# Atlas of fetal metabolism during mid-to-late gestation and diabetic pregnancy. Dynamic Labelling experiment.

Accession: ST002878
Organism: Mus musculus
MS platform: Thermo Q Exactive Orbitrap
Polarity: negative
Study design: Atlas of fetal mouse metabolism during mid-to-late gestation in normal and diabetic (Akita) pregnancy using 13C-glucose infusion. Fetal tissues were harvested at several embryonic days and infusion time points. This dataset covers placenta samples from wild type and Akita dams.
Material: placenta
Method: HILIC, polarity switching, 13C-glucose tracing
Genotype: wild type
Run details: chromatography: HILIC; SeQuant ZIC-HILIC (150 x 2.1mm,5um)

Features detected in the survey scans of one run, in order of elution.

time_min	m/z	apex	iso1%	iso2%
6.16	217.032	8.4e4	-	-
6.16	166.974	6.5e4	-	-
6.16	100.039	5.4e4	-	-
6.16	123.005	4.9e4	-	-
6.16	183.065	4.6e4	-	-
6.16	102.031	3.9e4	-	-
6.16	142.049	3.4e4	-	-
6.21	195.057	1.7e5	-	-
6.21	381.223	1.6e5	-	-
6.21	119.034	1.6e5	-	-
6.21	330.080	1.5e5	-	-
6.21	210.037	1.3e5	-	-
6.21	309.093	1.3e5	-	-
6.21	198.110	1.2e5	-	-
6.21	220.081	1.0e5	-	-
6.21	437.024	8.2e4	-	-
6.21	178.107	5.9e4	-	-
6.21	124.987	4.8e4	-	-
6.26	231.097	1.3e5	-	-
6.26	207.988	9.0e4	-	-
6.31	124.018	1.7e5	-	-
6.31	123.989	8.3e4	-	-
6.31	124.042	7.4e4	-	-
6.31	435.172	5.0e4	-	-
6.36	81.951	1.6e5	-	-
6.36	121.990	1.3e5	-	-
6.36	189.087	7.8e4	-	-
6.36	374.244	4.0e4	-	-
6.41	228.063	1.3e5	-	-
6.41	254.033	1.2e5	-	-
6.41	313.050	8.2e4	-	-
6.46	543.013	1.7e5	-	-
6.46	157.035	1.6e5	-	-
6.46	310.995	1.5e5	-	-
6.46	365.088	1.2e5	-	-
6.46	216.050	6.9e4	-	-
6.46	159.065	6.3e4	-	-
6.46	256.049	5.9e4	-	-
6.46	229.971	5.5e4	-	-
6.52	359.041	1.4e5	-	-
